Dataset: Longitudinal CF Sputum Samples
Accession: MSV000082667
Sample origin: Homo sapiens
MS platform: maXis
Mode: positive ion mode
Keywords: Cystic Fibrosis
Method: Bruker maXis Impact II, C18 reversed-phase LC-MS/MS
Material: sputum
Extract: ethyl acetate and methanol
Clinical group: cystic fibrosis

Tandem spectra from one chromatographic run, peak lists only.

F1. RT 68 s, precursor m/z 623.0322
picco 269.9369: 25;
picco 393.9694: 40;
picco 457.9983: 30;
picco 477.9941: 23;
picco 540.0090: 69;
picco 623.0331: 100

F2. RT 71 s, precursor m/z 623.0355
picco 413.9733: 24;
picco 415.9752: 24;
picco 475.9987: 39;
picco 477.9925: 53;
picco 540.0082: 100;
picco 541.0076: 55;
picco 558.0187: 54;
picco 623.0389: 66

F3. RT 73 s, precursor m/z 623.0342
picco 393.9695: 30;
picco 413.9770: 31;
picco 415.9718: 41;
picco 475.9922: 30;
picco 477.9869: 58;
picco 540.0115: 100;
picco 558.0220: 28;
picco 623.0304: 89

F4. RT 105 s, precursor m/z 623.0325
picco 413.9858: 31;
picco 475.9902: 46;
picco 477.9859: 78;
picco 540.0078: 100;
picco 558.0166: 42;
picco 623.0318: 90

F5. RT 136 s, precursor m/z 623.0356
picco 413.9722: 23;
picco 415.9774: 21;
picco 475.9898: 27;
picco 540.0071: 51;
picco 558.0174: 57;
picco 623.0312: 100

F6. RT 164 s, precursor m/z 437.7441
picco 70.0602: 44;
picco 84.0780: 4;
picco 98.0556: 18;
picco 126.0514: 20;
picco 127.0835: 100;
picco 128.0862: 11;
picco 129.0989: 40;
picco 130.0511: 3;
picco 130.1010: 3;
picco 147.0755: 18;
picco 151.1202: 3;
picco 155.0802: 76;
picco 156.0837: 7;
picco 165.0640: 5;
picco 167.1145: 7;
picco 172.1055: 3;
picco 186.1225: 37;
picco 195.1102: 9;
picco 207.1113: 4;
picco 226.1508: 3;
picco 227.1034: 6;
picco 228.1012: 3;
picco 244.1288: 71;
picco 245.1358: 11;
picco 252.1335: 13;
picco 269.1670: 3;
picco 283.1768: 49;
picco 284.1813: 11;
picco 311.1695: 3;
picco 312.1834: 5;
picco 349.1919: 3;
picco 360.7068: 3;
picco 372.2227: 9;
picco 380.2304: 48;
picco 381.2334: 8;
picco 430.2492: 3

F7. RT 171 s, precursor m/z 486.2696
picco 70.0601: 35;
picco 98.0533: 5;
picco 126.0501: 22;
picco 127.0837: 68;
picco 128.0887: 7;
picco 129.1012: 21;
picco 147.0745: 15;
picco 155.0789: 100;
picco 156.0836: 12;
picco 167.1149: 4;
picco 186.1229: 21;
picco 195.1134: 22;
picco 227.0980: 5;
picco 244.1289: 53;
picco 245.1337: 5;
picco 252.1350: 14;
picco 269.1620: 9;
picco 283.1775: 54;
picco 284.1793: 5;
picco 312.1757: 11;
picco 312.6908: 5;
picco 360.7069: 7;
picco 361.2100: 7;
picco 372.2278: 9;
picco 380.2297: 65;
picco 381.2334: 13;
picco 409.2355: 8;
picco 409.7296: 5;
picco 477.2829: 10;
picco 478.2928: 4

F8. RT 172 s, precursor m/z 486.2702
picco 70.0600: 43;
picco 71.0629: 3;
picco 84.0759: 2;
picco 98.0557: 23;
picco 126.0514: 24;
picco 127.0833: 100;
picco 128.0862: 6;
picco 129.0985: 19;
picco 147.0747: 9;
picco 155.0788: 67;
picco 156.0800: 3;
picco 167.1156: 7;
picco 172.1051: 2;
picco 186.1228: 19;
picco 195.1114: 19;
picco 196.1096: 4;
picco 224.1367: 3;
picco 244.1290: 42;
picco 245.1308: 5;
picco 252.1342: 16;
picco 269.1631: 4;
picco 283.1764: 42;
picco 284.1791: 8;
picco 312.1801: 7;
picco 312.6836: 3;
picco 349.1931: 4;
picco 350.1841: 2;
picco 360.7063: 7;
picco 361.1998: 2;
picco 372.2243: 4;
picco 380.2304: 51;
picco 381.2320: 11;
picco 382.2348: 2;
picco 429.2505: 3;
picco 477.2852: 13;
picco 478.2737: 3

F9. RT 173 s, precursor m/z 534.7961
picco 70.0605: 30;
picco 84.0756: 4;
picco 98.0555: 27;
picco 126.0515: 48;
picco 127.0838: 100;
picco 128.0862: 14;
picco 129.0986: 14;
picco 147.0742: 11;
picco 155.0794: 96;
picco 156.0830: 13;
picco 167.1163: 15;
picco 186.1209: 15;
picco 195.1103: 28;
picco 196.1152: 5;
picco 224.1413: 5;
picco 226.1211: 6;
picco 244.1277: 48;
picco 245.1317: 6;
picco 252.1342: 29;
picco 253.1383: 5;
picco 283.1781: 36;
picco 284.1835: 8;
picco 312.1840: 10;
picco 312.6794: 5;
picco 349.1885: 18;
picco 350.1878: 5;
picco 360.7126: 16;
picco 380.2310: 64;
picco 381.2379: 9;
picco 409.2297: 8;
picco 409.7350: 11;
picco 457.7594: 9;
picco 458.2599: 6;
picco 477.2826: 13;
picco 526.2997: 16;
picco 527.2975: 9

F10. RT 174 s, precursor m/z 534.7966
picco 70.0597: 41;
picco 98.0558: 21;
picco 126.0520: 38;
picco 127.0835: 71;
picco 128.0862: 7;
picco 129.1005: 12;
picco 147.0743: 8;
picco 155.0790: 100;
picco 156.0831: 7;
picco 167.1163: 15;
picco 186.1216: 15;
picco 195.1117: 26;
picco 196.1137: 4;
picco 244.1286: 45;
picco 245.1313: 6;
picco 252.1335: 19;
picco 253.1376: 5;
picco 283.1760: 32;
picco 284.1800: 11;
picco 312.1783: 5;
picco 349.1880: 9;
picco 350.1919: 4;
picco 360.7103: 6;
picco 361.2094: 4;
picco 361.7151: 3;
picco 372.2219: 6;
picco 380.2296: 41;
picco 381.2348: 13;
picco 409.2327: 7;
picco 409.7339: 4;
picco 457.7578: 4;
picco 458.2552: 4;
picco 477.2863: 15;
picco 479.2851: 3;
picco 526.2998: 17;
picco 527.2988: 4

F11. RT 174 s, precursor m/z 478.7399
picco 70.0601: 17;
picco 83.0550: 6;
picco 84.0392: 21;
picco 110.0679: 100;
picco 112.0831: 9;
picco 116.0676: 13;
picco 129.0627: 15;
picco 167.0884: 11;
picco 185.1005: 31;
picco 194.1262: 7;
picco 195.0758: 10;
picco 195.1113: 9;
picco 212.0995: 7;
picco 212.1403: 7;
picco 213.1228: 75;
picco 214.1303: 9;
picco 224.1027: 5;
picco 237.1357: 10;
picco 240.0954: 14;
picco 252.1092: 13;
picco 254.1623: 51;
picco 255.1612: 12;
picco 268.1394: 13;
picco 297.1168: 7;
picco 302.1696: 6;
picco 331.1851: 5;
picco 335.1477: 11;
picco 341.6711: 8;
picco 369.2235: 13;
picco 446.1821: 12;
picco 447.1799: 5;
picco 463.2028: 19;
picco 464.2055: 7;
picco 466.2763: 60;
picco 467.2771: 18;
picco 478.7403: 13

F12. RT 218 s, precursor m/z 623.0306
picco 393.9680: 55;
picco 413.9764: 29;
picco 477.9825: 34;
picco 540.0074: 59;
picco 558.0189: 26;
picco 623.0380: 100

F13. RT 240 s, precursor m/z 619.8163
picco 84.0756: 33;
picco 129.0997: 62;
picco 213.1177: 32;
picco 323.1371: 26;
picco 475.9940: 31;
picco 477.9877: 44;
picco 540.0034: 100;
picco 558.0179: 45

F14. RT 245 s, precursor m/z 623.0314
picco 215.1312: 34;
picco 393.9714: 30;
picco 455.9919: 42;
picco 540.0070: 75;
picco 558.0208: 57;
picco 562.6525: 31;
picco 623.0382: 100

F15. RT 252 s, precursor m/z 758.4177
picco 70.0594: 10;
picco 84.0769: 4;
picco 86.0918: 12;
picco 129.0955: 5;
picco 173.0880: 5;
picco 187.1064: 100;
picco 201.0880: 7;
picco 213.1571: 6;
picco 230.1499: 4;
picco 288.1145: 4;
picco 288.1562: 11;
picco 300.1564: 5;
picco 314.2111: 5;
picco 339.1378: 5;
picco 345.1832: 4;
picco 357.1471: 5;
picco 416.2108: 4;
picco 428.2453: 4;
picco 438.2229: 5;
picco 460.2309: 4;
picco 470.2255: 6;
picco 529.2969: 5;
picco 558.2997: 6;
picco 717.3889: 4

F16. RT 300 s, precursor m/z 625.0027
picco 209.0773: 6;
picco 353.1608: 6;
picco 455.9948: 6;
picco 475.9880: 6;
picco 477.9931: 15;
picco 540.0024: 15;
picco 622.0300: 100;
picco 623.0305: 9

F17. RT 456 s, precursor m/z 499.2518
picco 123.0383: 12;
picco 124.9967: 7;
picco 137.0564: 6;
picco 139.0722: 6;
picco 181.0801: 7;
picco 184.0713: 100;
picco 185.0746: 12;
picco 193.0826: 5;
picco 195.0908: 7;
picco 237.1111: 5;
picco 239.0852: 5

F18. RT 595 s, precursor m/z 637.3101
picco 123.0387: 6;
picco 133.0968: 3;
picco 137.0556: 5;
picco 147.1156: 6;
picco 163.0733: 2;
picco 181.0805: 7;
picco 189.1611: 2;
picco 193.0850: 2;
picco 195.0959: 3;
picco 227.0465: 2;
picco 235.0951: 4;
picco 239.0437: 8;
picco 279.1256: 3;
picco 295.1093: 4;
picco 296.1157: 3;
picco 307.1113: 3;
picco 323.1524: 2;
picco 337.0247: 42;
picco 337.1182: 3;
picco 338.0235: 4;
picco 341.1596: 3;
picco 349.2179: 2;
picco 363.1801: 3;
picco 367.2110: 3;
picco 369.1904: 3;
picco 393.0863: 46;
picco 394.0865: 7;
picco 395.0959: 3;
picco 469.1174: 11;
picco 525.1818: 40;
picco 526.1870: 12;
picco 527.1921: 3;
picco 581.2413: 100;
picco 582.2486: 30;
picco 583.2614: 10;
picco 637.3024: 16

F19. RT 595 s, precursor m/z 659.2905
picco 123.0391: 6;
picco 181.0857: 9;
picco 193.0817: 6;
picco 205.0868: 4;
picco 209.0827: 4;
picco 221.1161: 6;
picco 251.1256: 4;
picco 267.1233: 5;
picco 271.1148: 4;
picco 281.1348: 4;
picco 339.1468: 4;
picco 403.3100: 4;
picco 659.2859: 100

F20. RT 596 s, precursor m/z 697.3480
picco 119.0822: 4;
picco 121.0601: 4;
picco 123.0390: 9;
picco 137.0528: 9;
picco 163.0722: 4;
picco 181.0802: 10;
picco 184.0694: 4;
picco 195.0886: 4;
picco 197.0750: 5;
picco 221.1151: 4;
picco 235.1316: 7;
picco 237.1051: 4;
picco 251.0941: 4;
picco 279.1180: 6;
picco 323.1682: 4;
picco 337.1642: 4;
picco 338.1725: 5;
picco 339.1675: 4;
picco 367.1743: 7;
picco 367.2143: 4;
picco 379.1802: 7;
picco 385.1881: 5;
picco 393.0831: 5;
picco 525.1829: 9;
picco 581.2432: 35;
picco 582.2525: 15;
picco 637.3084: 12;
picco 638.3104: 5;
picco 639.3065: 5;
picco 659.2870: 100;
picco 660.2951: 22

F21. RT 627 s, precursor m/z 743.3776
picco 86.0923: 5;
picco 121.0598: 7;
picco 123.0357: 12;
picco 137.0560: 10;
picco 181.0832: 12;
picco 183.0623: 5;
picco 184.0721: 100;
picco 185.0713: 8;
picco 193.0814: 6;
picco 195.0606: 5;
picco 195.1022: 7;
picco 209.0780: 11;
picco 211.0896: 6;
picco 223.0931: 9;
picco 237.1094: 9;
picco 237.1441: 5;
picco 255.1174: 8;
picco 259.1490: 5;
picco 265.1463: 5;
picco 269.1341: 7;
picco 270.1371: 5;
picco 277.1063: 5;
picco 293.1357: 6;
picco 311.1502: 8;
picco 329.1588: 5;
picco 365.1599: 5;
picco 367.1496: 6;
picco 385.1844: 7;
picco 397.1837: 6;
picco 439.2326: 8;
picco 605.5519: 5

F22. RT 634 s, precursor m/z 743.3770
picco 121.0587: 6;
picco 123.0365: 15;
picco 137.0532: 13;
picco 165.0494: 4;
picco 181.0805: 8;
picco 183.0614: 7;
picco 184.0721: 100;
picco 185.0738: 5;
picco 193.0832: 4;
picco 195.1003: 4;
picco 197.0759: 4;
picco 209.0754: 12;
picco 223.0926: 6;
picco 235.1287: 5;
picco 237.1091: 7;
picco 247.2444: 4;
picco 251.1240: 4;
picco 255.1182: 10;
picco 269.1337: 4;
picco 313.1608: 5;
picco 323.1428: 5;
picco 325.1572: 4;
picco 325.1985: 4;
picco 369.1953: 7;
picco 381.1815: 5;
picco 383.1968: 5;
picco 385.1815: 8;
picco 395.1628: 4;
picco 397.1964: 5;
picco 445.3648: 4;
picco 446.3677: 4;
picco 605.5547: 5

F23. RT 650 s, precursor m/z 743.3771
picco 107.0799: 4;
picco 121.0595: 6;
picco 123.0379: 8;
picco 137.0509: 11;
picco 181.0810: 9;
picco 184.0712: 100;
picco 185.0737: 7;
picco 195.0965: 7;
picco 196.0811: 4;
picco 197.0758: 9;
picco 209.0695: 5;
picco 211.0945: 5;
picco 223.0912: 4;
picco 237.1078: 10;
picco 251.1214: 7;
picco 253.1029: 7;
picco 255.1273: 5;
picco 267.1170: 4;
picco 283.1184: 5;
picco 293.1342: 4;
picco 307.1532: 5;
picco 311.1476: 4;
picco 323.1827: 4;
picco 381.1833: 6;
picco 385.1800: 7;
picco 397.1848: 5;
picco 399.1585: 4;
picco 399.2010: 5;
picco 413.1833: 5;
picco 603.5256: 3;
picco 605.5463: 5

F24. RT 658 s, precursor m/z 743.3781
picco 121.0620: 6;
picco 123.0375: 22;
picco 124.9994: 6;
picco 137.0536: 7;
picco 177.0872: 10;
picco 179.0624: 5;
picco 181.0844: 9;
picco 184.0726: 100;
picco 185.0766: 6;
picco 193.0826: 5;
picco 195.1006: 10;
picco 197.0768: 10;
picco 207.0976: 4;
picco 209.0794: 7;
picco 211.0924: 7;
picco 235.1020: 4;
picco 237.1101: 15;
picco 255.1155: 7;
picco 267.1196: 7;
picco 277.1380: 5;
picco 279.1295: 6;
picco 281.0977: 4;
picco 295.1530: 4;
picco 311.1424: 5;
picco 329.1477: 5;
picco 337.1625: 5;
picco 368.1331: 5;
picco 369.1908: 5;
picco 369.2208: 4;
picco 381.1920: 10;
picco 385.1842: 5;
picco 387.2009: 7;
picco 403.1941: 6;
picco 603.5258: 5;
picco 605.5492: 7;
picco 606.5601: 7

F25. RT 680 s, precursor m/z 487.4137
picco 97.0587: 4;
picco 111.0416: 4;
picco 121.0576: 4;
picco 121.0990: 5;
picco 123.0373: 18;
picco 123.0773: 5;
picco 123.1127: 4;
picco 124.0452: 4;
picco 181.0830: 9;
picco 183.0629: 5;
picco 193.0847: 5;
picco 197.0762: 8;
picco 209.0720: 9;
picco 237.1048: 6;
picco 255.1134: 8;
picco 269.1278: 4;
picco 283.1140: 4;
picco 325.1670: 4;
picco 353.1923: 4;
picco 355.2111: 4;
picco 431.2748: 4;
picco 485.3978: 11;
picco 487.4131: 100

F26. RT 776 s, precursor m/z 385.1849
picco 109.0956: 6;
picco 113.0582: 7;
picco 121.0591: 47;
picco 123.0392: 58;
picco 125.0185: 6;
picco 135.0761: 6;
picco 137.0543: 25;
picco 138.0649: 11;
picco 151.0343: 7;
picco 163.0687: 7;
picco 165.0513: 7;
picco 179.0640: 13;
picco 181.0826: 15;
picco 183.0602: 32;
picco 193.0841: 15;
picco 195.1011: 7;
picco 196.0686: 9;
picco 197.0764: 14;
picco 209.0746: 10;
picco 221.1134: 9;
picco 223.0957: 8;
picco 225.0739: 7;
picco 237.1063: 11;
picco 251.1213: 11;
picco 253.1020: 14;
picco 253.1417: 7;
picco 255.1203: 100;
picco 256.1228: 10;
picco 267.1245: 7;
picco 295.1511: 11;
picco 296.1542: 6;
picco 311.1456: 8;
picco 383.1685: 6;
picco 383.2062: 7;
picco 383.2483: 8;
picco 385.1906: 13

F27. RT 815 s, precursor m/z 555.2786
picco 121.0576: 35;
picco 123.0394: 89;
picco 125.0185: 17;
picco 137.0546: 47;
picco 138.0645: 16;
picco 163.0709: 26;
picco 179.0626: 23;
picco 181.0809: 100;
picco 193.0844: 41;
picco 193.1167: 15;
picco 195.1005: 26;
picco 197.0752: 27;
picco 197.1056: 15;
picco 209.0765: 23;
picco 211.0899: 23;
picco 219.1333: 13;
picco 221.1125: 21;
picco 235.0921: 29;
picco 237.1099: 56;
picco 237.1480: 14;
picco 239.1255: 20;
picco 251.1246: 29;
picco 253.1060: 18;
picco 253.1438: 15;
picco 255.1244: 16;
picco 267.1205: 18;
picco 279.1222: 18;
picco 293.1376: 15;
picco 295.1516: 31;
picco 297.1298: 14;
picco 307.1491: 19;
picco 309.1277: 17;
picco 311.1444: 26;
picco 313.1605: 31;
picco 323.1408: 15;
picco 351.1785: 16

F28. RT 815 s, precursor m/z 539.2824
picco 123.0382: 13;
picco 137.0569: 4;
picco 177.0878: 3;
picco 179.1038: 2;
picco 181.0818: 5;
picco 183.0619: 2;
picco 193.0809: 3;
picco 195.1018: 4;
picco 209.0718: 2;
picco 221.1143: 2;
picco 223.0930: 4;
picco 235.1349: 3;
picco 237.1097: 7;
picco 237.1462: 2;
picco 251.1234: 3;
picco 255.1258: 3;
picco 267.1219: 2;
picco 277.1391: 2;
picco 279.1210: 3;
picco 281.1335: 2;
picco 281.2965: 10;
picco 282.2792: 100;
picco 283.1208: 2;
picco 283.2836: 23;
picco 295.1187: 3;
picco 295.1518: 6;
picco 299.3068: 14;
picco 300.3094: 3;
picco 309.1661: 3;
picco 351.1803: 2

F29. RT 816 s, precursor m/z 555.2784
picco 121.0580: 44;
picco 123.0381: 100;
picco 124.0424: 19;
picco 137.0549: 31;
picco 177.0858: 21;
picco 179.0675: 25;
picco 181.0827: 55;
picco 191.0685: 15;
picco 193.0831: 32;
picco 194.0853: 18;
picco 195.0974: 30;
picco 197.0763: 25;
picco 207.1027: 15;
picco 209.0781: 43;
picco 221.1113: 27;
picco 223.0914: 33;
picco 235.1310: 24;
picco 237.1080: 22;
picco 249.1067: 14;
picco 251.0882: 21;
picco 251.1273: 29;
picco 253.1046: 29;
picco 253.1375: 18;
picco 267.1219: 33;
picco 269.1356: 18;
picco 281.1378: 27;
picco 283.1175: 16;
picco 293.1364: 23;
picco 295.1125: 16;
picco 295.1584: 24;
picco 307.1538: 22;
picco 309.1660: 33;
picco 311.1493: 25;
picco 325.1624: 16;
picco 337.1626: 15;
picco 552.6381: 17

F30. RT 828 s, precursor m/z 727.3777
picco 121.0590: 7;
picco 123.0383: 27;
picco 137.0542: 20;
picco 163.0722: 9;
picco 165.0531: 7;
picco 179.0657: 11;
picco 181.0844: 15;
picco 193.0807: 7;
picco 195.0958: 11;
picco 197.0772: 9;
picco 205.0822: 5;
picco 209.0756: 10;
picco 221.1194: 6;
picco 223.0928: 7;
picco 237.1054: 8;
picco 251.1213: 7;
picco 253.1008: 7;
picco 253.1431: 7;
picco 255.1175: 13;
picco 279.1224: 6;
picco 295.1537: 10;
picco 309.1312: 6;
picco 313.1666: 6;
picco 323.1444: 6;
picco 329.1581: 7;
picco 337.1657: 6;
picco 349.1971: 5;
picco 353.1952: 5;
picco 369.1894: 8;
picco 381.1877: 9;
picco 383.2092: 6;
picco 385.1841: 10;
picco 409.2216: 8;
picco 685.4390: 100;
picco 686.4416: 35;
picco 687.4399: 10

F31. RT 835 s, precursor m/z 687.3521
picco 121.0574: 14;
picco 123.0375: 40;
picco 137.0545: 9;
picco 163.0700: 8;
picco 179.0992: 8;
picco 181.0828: 27;
picco 183.0603: 13;
picco 193.0834: 18;
picco 194.0843: 9;
picco 195.0981: 12;
picco 197.0764: 20;
picco 207.0941: 10;
picco 211.0945: 8;
picco 237.1078: 11;
picco 251.1247: 12;
picco 253.1422: 9;
picco 255.1212: 24;
picco 267.1227: 10;
picco 279.1183: 7;
picco 295.1501: 15;
picco 311.1510: 9;
picco 313.1637: 22;
picco 329.1566: 29;
picco 330.1554: 8;
picco 337.1585: 7;
picco 341.1551: 13;
picco 343.1679: 11;
picco 353.1639: 7;
picco 369.1891: 12;
picco 370.1934: 8;
picco 371.1779: 9;
picco 383.1660: 12;
picco 383.2055: 12;
picco 385.1824: 12;
picco 683.6017: 8;
picco 685.4340: 100
